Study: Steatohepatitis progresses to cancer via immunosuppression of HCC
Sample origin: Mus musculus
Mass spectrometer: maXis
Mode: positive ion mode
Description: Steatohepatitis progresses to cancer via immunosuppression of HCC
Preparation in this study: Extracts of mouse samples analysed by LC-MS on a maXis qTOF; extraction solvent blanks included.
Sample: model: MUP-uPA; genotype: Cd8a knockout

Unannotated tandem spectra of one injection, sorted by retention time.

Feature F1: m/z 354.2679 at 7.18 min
strong (>30%): 335.3039 336.3105
medium (5-30%): 79.0523 81.0671 95.0506 109.0995 121.1024 135.1167 161.1317 192.0216 222.2141 233.2271 243.2145 244.2159 261.2238 279.2405 301.2179 307.3180 309.2112 317.2205 337.3211 351.7593

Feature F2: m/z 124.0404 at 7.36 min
strong (>30%): 124.0420
medium (5-30%): 78.0339

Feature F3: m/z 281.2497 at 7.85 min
strong (>30%): 95.0829 136.9351 154.9440 172.9556 184.0753 198.9659 269.1407
medium (5-30%): 79.0517 82.0717 86.0978 125.0093 137.0965 190.9667 210.9747 216.9854 242.2839 258.0433 259.1397 260.1420 263.1165 263.2442 271.1078

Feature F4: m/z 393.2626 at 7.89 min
strong (>30%): 393.2638
medium (5-30%): 149.1325 391.2498 391.3306
weak (<5%): 93.0720 95.0849 110.1011 121.1009 122.0298 125.1010 147.1164 150.0312 158.0384 233.1994 247.2477 331.3063 334.2956 347.2038 370.2421 373.3275 378.2450 391.2856

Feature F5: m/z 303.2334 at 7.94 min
strong (>30%): 303.2347
medium (5-30%): 79.0526 81.0702 95.0883 117.0689 119.0867 128.0634 129.0687 131.0880 133.1006 149.0956 157.1018 175.1527 179.1072 183.1146 191.1083 201.1673 205.1271 209.1965 219.1389 267.2077 285.2272

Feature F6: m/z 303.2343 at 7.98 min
strong (>30%): 303.2347
medium (5-30%): 81.0702 117.0707 119.0871 121.1051 133.0987 143.0875 145.1027 157.1001 159.1181 163.1108 174.1219 183.1181 184.0741 201.1373 228.9805 233.1549 247.1667 267.2142 275.1274 283.1444 290.1690

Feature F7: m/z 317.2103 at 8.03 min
strong (>30%): 317.2093
medium (5-30%): 107.0888 284.1688 298.3031 305.2120 315.2355 315.2997
weak (<5%): 146.9977 147.1160 183.1232 184.0758 197.0878 199.1463 217.9928 241.1241 241.1517 248.1027 267.2323 275.1307 296.6848 303.0155 307.1496

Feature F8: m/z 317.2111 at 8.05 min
strong (>30%): 317.2097
medium (5-30%): 184.0745 281.2433 315.3041
weak (<5%): 115.0787 147.1037 159.1227 163.1415 169.1050 233.0831 264.2369 274.1672 277.2101 279.0956 283.1819 284.1691 285.1803 297.2307 298.2277 308.6623 312.6847 315.2329

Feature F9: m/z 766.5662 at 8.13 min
strong (>30%): 126.0230 390.2690
medium (5-30%): 265.2548 391.2723
weak (<5%): 247.2460 392.2723 605.4026

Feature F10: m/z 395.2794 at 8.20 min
strong (>30%): 395.2802
medium (5-30%): 155.0156 393.2622 393.3039 393.3419
weak (<5%): 81.0674 83.0854 107.0862 149.9898 159.1218 193.0589 209.1571 223.1440 225.1311 234.0051 255.2096 266.8215 335.1780 345.1360 359.2970 375.2930 377.3072

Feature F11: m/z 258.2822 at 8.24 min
strong (>30%): 258.2805
medium (5-30%): 112.0758 136.9292 154.9406 166.9801 185.1368 190.9649 191.1416 210.9741 238.1216 246.1301
weak (<5%): 119.0900 131.0080 214.9583 222.2037 246.9852

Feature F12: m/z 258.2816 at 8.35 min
strong (>30%): 258.2806
medium (5-30%): 95.0852 97.0309 118.9179 146.9759 149.1355 154.9444 190.9632 199.0796 201.0715 206.1540 211.1492 241.2644 242.1950 252.0230 256.2996 256.3217
weak (<5%): 107.0555 156.0690 213.8136 239.1469 240.1410

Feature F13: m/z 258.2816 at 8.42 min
strong (>30%): 258.2803
medium (5-30%): 84.0814 87.0257 104.1025 118.9187 145.0775 154.9422 190.9671 203.1267 228.9838
weak (<5%): 210.9624 240.1523

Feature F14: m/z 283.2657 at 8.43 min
strong (>30%): 106.0764 109.1015 111.1169 118.9217 121.1059 136.9335 137.1352 149.0177 154.9455 158.0407 163.1531 167.0492 171.1401 172.9536 177.1654 184.0766 198.9626 210.9676 228.9792 247.2465 265.2517 283.2647

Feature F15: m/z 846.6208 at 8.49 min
strong (>30%): 487.2813 546.3538
medium (5-30%): 104.1075 341.3083 488.2845 547.3564
weak (<5%): 146.9836 548.3583

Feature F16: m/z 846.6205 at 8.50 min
strong (>30%): 546.3540
medium (5-30%): 104.1075 487.2813 488.2832 547.3580
weak (<5%): 341.3053 548.3606

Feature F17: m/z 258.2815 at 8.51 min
strong (>30%): 258.2806
medium (5-30%): 127.0724 137.9680 143.0874 154.9426 172.9577 190.9622 221.1321 221.1577 256.3080

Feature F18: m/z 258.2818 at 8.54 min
strong (>30%): 258.2789
medium (5-30%): 99.1165 102.9228 149.1333 159.1129 172.9489 210.9729 246.9936

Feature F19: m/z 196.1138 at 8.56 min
strong (>30%): 131.0025 149.0176 167.0249 196.1132
medium (5-30%): 83.9029 84.0874 91.0594 93.0733 95.0857 98.9743 106.0529 107.0819 109.1008 112.9936 119.0852 121.1010 129.0737 131.0875 132.0110 133.0846 149.1325 149.9872

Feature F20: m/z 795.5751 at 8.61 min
strong (>30%): 375.2526 443.3156
medium (5-30%): 376.2559 444.3180
weak (<5%): 371.2564 377.2593 461.3243

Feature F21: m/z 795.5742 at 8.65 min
strong (>30%): 375.2517 443.3145
medium (5-30%): 376.2547 444.3207 461.3239

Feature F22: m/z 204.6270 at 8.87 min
strong (>30%): 131.0029 193.1199
medium (5-30%): 81.0695 112.9886 121.0986 122.1055 149.0119 167.0229 194.1224 202.1193
weak (<5%): 95.0813 98.9724 136.1201 137.0090 147.1203 149.1379 152.0308 159.0984 165.1150 184.1260 188.0809 193.8436

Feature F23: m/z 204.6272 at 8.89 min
strong (>30%): 131.0030 149.0135 167.0245 193.1187
medium (5-30%): 97.0980 107.0908 111.0797 111.1163 112.9912 121.0978 135.1176 137.1003 151.1484 169.0028 169.0224 177.1603 184.1126 202.1212
weak (<5%): 81.0701 83.0839 97.0640 134.9974

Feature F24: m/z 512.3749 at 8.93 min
strong (>30%): 341.3069 348.2452 348.7467
medium (5-30%): 104.1077 223.0541 230.1401 311.1905 329.2014 342.3125 349.2472 477.2932 510.3930 512.3757
weak (<5%): 83.0858 121.1011 149.0137 155.0132 184.0751 193.1195 312.1936 385.2274 509.3711

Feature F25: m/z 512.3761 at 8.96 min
strong (>30%): 341.3073 348.2452 348.7464
medium (5-30%): 230.1375 342.3115 349.2483 510.3942 512.3741
weak (<5%): 104.1077 184.0766 193.1192 311.1913 329.2031 477.2970 495.3072 509.3834

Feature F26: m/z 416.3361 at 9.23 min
strong (>30%): 245.2255 263.2382 337.2761
medium (5-30%): 81.0692 119.0847 123.1178 127.1182 137.0954 137.1338 139.1126 145.1040 147.1155 180.1892 189.1617 219.1966 246.2295 264.2401 338.2805 355.2822 399.2982 399.3524 401.3066

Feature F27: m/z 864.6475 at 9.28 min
strong (>30%): 142.0274
medium (5-30%): 369.3537 370.3557 510.3719 511.3737
weak (<5%): 143.0306 161.1342

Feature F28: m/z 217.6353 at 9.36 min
strong (>30%): 149.0146 197.1215 206.1277
medium (5-30%): 81.0700 95.0824 123.1161 131.0020 150.0116 153.0116 167.0235 191.1334 199.1120 207.1274
weak (<5%): 83.0822 91.0526 94.9939 100.9918 109.0981 135.1179 148.1241 195.1346 215.1329

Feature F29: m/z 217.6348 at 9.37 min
strong (>30%): 131.0021 149.0139 167.0240 197.1230 206.1271
medium (5-30%): 81.0692 82.9792 95.0847 97.1036 100.9906 101.9980 123.1175 149.0851 150.0196 161.1287 179.1121 189.1636 197.0925 200.0781 201.7605 208.1207 209.0748

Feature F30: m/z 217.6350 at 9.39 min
strong (>30%): 131.0036 149.0145 167.0259 197.1223 206.1250
medium (5-30%): 93.0555 93.0686 95.0850 96.0786 97.0648 98.9737 110.1029 112.9907 150.0991 151.1488 153.0094 170.0830 198.1174 207.1215 208.1194 216.1223
weak (<5%): 109.1011

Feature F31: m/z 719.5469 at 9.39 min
strong (>30%): 377.2683
medium (5-30%): 337.2076 365.2694 366.2728 368.2600 374.2636 374.7636 378.2730 539.3944 545.4005 545.8981
weak (<5%): 184.0734 368.7605 379.2761 539.9021 551.3972 551.9001 552.4030

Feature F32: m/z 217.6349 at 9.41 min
strong (>30%): 131.0031 149.0131 167.0234 197.1215 206.1277
medium (5-30%): 80.8678 96.0882 98.9769 99.0789 112.0783 123.1199 127.1028 132.0038 133.0983 143.0254 164.1583 192.1252 193.1304 198.2346 203.0943 203.1408 207.1301

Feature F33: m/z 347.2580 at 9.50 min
strong (>30%): 347.2580
medium (5-30%): 239.2396 313.2764 331.2879
weak (<5%): 81.0726 85.0979 95.0849 99.1198 110.1067 112.0265 121.1045 123.1197 151.1511 223.0490 246.2368 301.6870 311.0239 314.2407 314.2745 327.1620 332.2917 345.2458

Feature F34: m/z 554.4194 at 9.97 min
strong (>30%): 376.2767 376.7794 554.4260
medium (5-30%): 244.1536 339.2209 357.2336 358.2358 377.2786
weak (<5%): 81.0704 121.1026 131.0019 223.0553 245.1596 321.2130 340.2316 378.2835 395.2444 519.4401 551.3654 552.3587

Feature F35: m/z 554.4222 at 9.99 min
strong (>30%): 376.2760 376.7783
medium (5-30%): 244.1519 321.2150 339.2243 357.2338 377.2799 554.4242
weak (<5%): 131.0029 207.1339 223.0507 340.2208 340.2965 377.7851 378.2741 395.2498 396.7872 397.2899 413.2574 551.3516 552.4047

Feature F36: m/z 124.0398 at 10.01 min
strong (>30%): 124.0397
medium (5-30%): 123.0573 124.0878 124.3057

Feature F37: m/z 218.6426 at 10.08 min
strong (>30%): 131.0017 207.1312
medium (5-30%): 83.0827 86.0895 86.9769 95.0845 98.9757 100.9931 107.0860 109.0979 121.0996 135.1167 144.0735 149.0156 153.0035 167.0257 181.1259 198.1309 208.8140 213.0820 216.1396 217.1030

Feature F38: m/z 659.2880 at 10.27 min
strong (>30%): 339.2898 659.2920
medium (5-30%): 301.2104 340.2946 583.2502 638.3184 639.3152 657.4532
weak (<5%): 134.0293 277.2212 341.2868 381.2706 439.2093 495.2731 582.2401 621.4640 639.4182 640.3141 655.4887 656.4036 656.4777 657.5314

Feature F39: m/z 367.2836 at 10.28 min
strong (>30%): 367.2851
medium (5-30%): 86.0963 132.1031
weak (<5%): 83.0819 95.0850 105.0704 127.1212 149.1339 159.0136 195.8915 203.1757 225.1325 235.0790 236.1777 321.2631 323.1880 324.3276 325.0125 330.2999 347.2990 352.3192 365.3202

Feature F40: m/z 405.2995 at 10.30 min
strong (>30%): 405.2995
medium (5-30%): 120.0818 166.0870
weak (<5%): 101.0569 109.1016 121.0849 133.0956 149.1412 188.1761 239.2389 385.3357 387.3253 403.2621 403.3602

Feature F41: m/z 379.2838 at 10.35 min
strong (>30%): 379.2834
medium (5-30%): 377.2683
weak (<5%): 118.0872 122.0324 123.1180 135.1121 183.1042 202.1067 218.2716 263.2319 267.1207 298.3325 312.9095 313.1931 331.2175 337.2652 339.2732 344.1084 360.2925 361.2643 377.3172 377.3893

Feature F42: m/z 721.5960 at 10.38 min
strong (>30%): 351.2900 365.3056 393.3003
medium (5-30%): 352.2916 363.2870 366.3074 379.2843 380.2841 394.2989
weak (<5%): 184.0752 353.2945 377.2675 378.2727 392.3102 405.2968 719.5157

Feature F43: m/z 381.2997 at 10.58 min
strong (>30%): 381.2995
medium (5-30%): 379.2850

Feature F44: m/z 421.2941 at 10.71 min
strong (>30%): 421.2933
weak (<5%): 81.0693 133.1015 146.8210 163.1139 169.1078 171.1439 179.0844 191.1287 280.2264 339.2899 355.2063 359.3369 361.6843 372.2498 375.2895 376.3779 381.2969 385.3492 419.1982 419.2917 419.3187

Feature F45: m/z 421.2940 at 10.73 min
strong (>30%): 421.2922
medium (5-30%): 419.3101
weak (<5%): 86.0954 96.0913 141.0501 152.0577 153.0663 167.1474 229.2821 233.1174 235.0598 243.1165 259.2061 267.2733 320.2490 341.1758 365.3290 368.1872 378.3181 381.3130 388.2704 419.4110

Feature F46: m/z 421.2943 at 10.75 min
strong (>30%): 421.2926
medium (5-30%): 419.3125
weak (<5%): 95.0844 119.0900 122.0954 153.0596 171.1459 225.0940 242.1628 292.2755 304.2601 324.1650 343.3043 347.2947 358.3285 361.6630 372.2801 381.2797 389.3314 401.1801 419.0272 419.3598

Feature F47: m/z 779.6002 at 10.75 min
strong (>30%): 421.2928
medium (5-30%): 184.0748 381.2992 422.2989 423.3486
weak (<5%): 125.0004 423.3004 424.3492

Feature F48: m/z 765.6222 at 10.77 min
strong (>30%): 381.2992 407.3148
medium (5-30%): 382.3039 408.3182
weak (<5%): 184.0744 409.3205

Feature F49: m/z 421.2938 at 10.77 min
strong (>30%): 421.2946
medium (5-30%): 132.1031 419.3179
weak (<5%): 84.0453 133.1035 164.1139 169.0893 187.1521 189.1379 209.1266 213.1683 271.1148 273.2011 274.2668 277.2523 320.2903 339.2166 362.3131 368.6810 381.3039 403.7108 419.2207

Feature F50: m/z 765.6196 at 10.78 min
strong (>30%): 381.2987 407.3147
medium (5-30%): 382.3027 408.3182 409.3203
weak (<5%): 101.0713 184.0749 762.6077

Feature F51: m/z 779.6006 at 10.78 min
strong (>30%): 184.0746 421.2921
medium (5-30%): 381.3003 382.3001 422.2979 423.3458
weak (<5%): 125.0014 185.0826 186.0782 423.3032 424.3521 776.5944 776.6732 777.5442 779.6061

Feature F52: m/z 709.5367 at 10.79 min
strong (>30%): 184.0749 340.3224 349.2734 709.5376
medium (5-30%): 185.0757 283.2670 311.1199 341.3238 350.2751 351.2829 352.2967 353.2437 353.3034 381.2991 431.2755 539.5031 706.4479 706.5056 706.5507 706.5950 707.4422 707.5587

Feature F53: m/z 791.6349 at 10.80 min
strong (>30%): 184.0751 407.3155
medium (5-30%): 185.0785 408.3177 431.3112 788.6203 789.6173
weak (<5%): 86.0954 119.0855 125.0009 313.2778 409.3171 431.2638 605.5580 788.5319

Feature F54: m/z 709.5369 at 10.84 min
strong (>30%): 184.0767 340.3217 709.5350
medium (5-30%): 132.1019 185.0769 186.0762 283.2654 340.2836 341.3214 349.2741 353.2988 365.2361 366.3357 367.3416 381.2944 383.2477 705.5978 706.3993 706.5274 706.5906 707.4193 707.5289

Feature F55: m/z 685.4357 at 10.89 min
strong (>30%): 685.4367
medium (5-30%): 611.6900 683.4750 683.5729
weak (<5%): 106.0678 117.0949 140.0709 198.0844 256.1448 313.2808 347.2138 384.1432 490.4155 552.3503 612.0176 617.3568 618.3390 627.3309 682.4256 682.4935 682.5582 683.4057

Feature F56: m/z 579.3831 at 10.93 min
strong (>30%): 579.3790
medium (5-30%): 449.3254 558.4609 577.3519
weak (<5%): 132.1000 179.1111 201.1705 221.1453 279.2267 289.2231 295.2321 334.2472 352.2481 413.3363 466.2574 505.3096 561.3677 561.4136 576.3353 576.4758 577.4706 577.5288

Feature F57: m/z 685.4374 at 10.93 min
strong (>30%): 685.4390
medium (5-30%): 256.1445 284.1439 313.2805 611.6928 682.5281 683.4858 683.5367
weak (<5%): 178.1228 181.1199 203.1449 327.1684 372.2617 511.7539 596.0577 645.4618 665.4689 668.7307 669.3961 681.4781 682.4998 683.4160

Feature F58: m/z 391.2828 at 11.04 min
strong (>30%): 391.2835
medium (5-30%): 128.0768 184.0753 186.9840 191.1028 199.0185 211.1550 241.0608 255.2142 257.0723 262.1291 304.2621 318.3291 331.3126 345.3150 366.2495 369.8678 371.2591 373.3307 375.3133 386.3675 389.2416

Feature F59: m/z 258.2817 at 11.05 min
strong (>30%): 258.2815
medium (5-30%): 85.0970 212.1082 213.1205
weak (<5%): 123.0825 140.1454 144.0178 211.1685 239.2409

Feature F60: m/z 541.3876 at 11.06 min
strong (>30%): 541.3884
medium (5-30%): 137.0543 142.0278 183.0408 251.2013 262.1572 270.2765 282.2822 505.4282 539.3683 539.4149
weak (<5%): 97.0634 134.1044 189.1260 284.2682 300.2940 333.2687 498.4898 503.3994 523.3812 538.2684 538.4368

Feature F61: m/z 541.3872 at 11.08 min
strong (>30%): 541.3871
medium (5-30%): 262.1616 503.4136 521.4095 538.4381 538.5836 539.3710 539.4220
weak (<5%): 163.1483 175.0529 208.1441 260.0873 260.1167 264.2722 282.2769 330.2617 399.2924 420.3861 466.4344 521.2390 538.3495 538.4050

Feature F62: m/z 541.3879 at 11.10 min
strong (>30%): 541.3878
medium (5-30%): 133.1017 163.0760 169.1613 173.1349 272.1799 275.1189 282.2787 300.2960 324.2377 458.3694 538.5867 539.3776 539.4380
weak (<5%): 95.0866 97.1010 264.1908 305.2209 329.2729 371.2895 492.0072 501.4150

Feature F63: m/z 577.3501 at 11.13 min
strong (>30%): 577.3488
medium (5-30%): 184.0775 185.1131 238.1426 279.2370 334.2346 345.2810 352.2573 461.3683 557.4551 558.4506 561.4849 574.4060 574.4668 575.4119 575.4866
weak (<5%): 341.1810 352.0763 426.3960 525.4442 541.4575 562.4966
